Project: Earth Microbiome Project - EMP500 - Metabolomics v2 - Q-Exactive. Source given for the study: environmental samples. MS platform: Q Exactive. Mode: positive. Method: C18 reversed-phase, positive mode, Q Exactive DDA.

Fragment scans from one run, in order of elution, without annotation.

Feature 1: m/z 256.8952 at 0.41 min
MAJOR [> 25 %]: 228.9005,246.9108,256.8958. MODERATE [5–25 %]: 84.9597,115.9807,119.9230,210.8882.

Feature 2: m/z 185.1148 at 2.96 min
MAJOR [> 25 %]: 84.9597,185.1151. MODERATE [5–25 %]: 102.9701,120.9804,137.1013,143.9962,162.0073. MINOR [≤ 5 %]: 60.0114.

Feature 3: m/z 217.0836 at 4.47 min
MAJOR [> 25 %]: 80.9479,217.0842. MODERATE [5–25 %]: 51.0336,90.9765,94.0586.

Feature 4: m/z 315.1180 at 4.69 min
MAJOR [> 25 %]: 62.9821. MODERATE [5–25 %]: 253.1163,271.1281,315.1181. MINOR [≤ 5 %]: 92.0304,201.0712,212.0412.

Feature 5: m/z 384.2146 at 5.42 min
MAJOR [> 25 %]: 187.0726,202.0963,384.2144. MODERATE [5–25 %]: 205.1068,356.2193. MINOR [≤ 5 %]: 117.9954,203.1029,212.8844,295.9843,361.3535.

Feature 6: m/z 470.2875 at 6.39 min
MAJOR [> 25 %]: 231.0991,232.1068,288.1691. MODERATE [5–25 %]: 205.1070,287.1642,289.1762,414.2241,470.2870. MINOR [≤ 5 %]: 209.7902,246.1193.

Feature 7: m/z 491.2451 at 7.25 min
MAJOR [> 25 %]: 233.1900,234.1936,301.1796,302.1829,355.2257,358.2456. MODERATE [5–25 %]: 235.1702,236.1726,357.2420,462.5094.

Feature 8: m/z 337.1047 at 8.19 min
MAJOR [> 25 %]: 64.9778,337.1043. MODERATE [5–25 %]: 91.8702,200.9523,298.1959,298.2295,331.7119. MINOR [≤ 5 %]: 91.8647,104.8728.

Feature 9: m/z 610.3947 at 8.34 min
MAJOR [> 25 %]: 273.1116,347.1853. MODERATE [5–25 %]: 57.0704,127.1564,217.1238,224.1453,243.1337,245.1174,263.1273,291.1221.

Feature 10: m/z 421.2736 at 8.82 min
MAJOR [> 25 %]: 421.2740. MODERATE [5–25 %]: 80.9481,90.9766,91.8656,216.9224,405.2426. MINOR [≤ 5 %]: 100.9121,184.9915,237.7403,291.1298.

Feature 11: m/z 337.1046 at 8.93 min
MAJOR [> 25 %]: 64.9777,337.1047. MODERATE [5–25 %]: 69.0707,91.8659,137.0840,200.9517,225.9771.

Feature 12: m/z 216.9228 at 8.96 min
MAJOR [> 25 %]: 80.9480,90.9766. MINOR [≤ 5 %]: 84.8948.
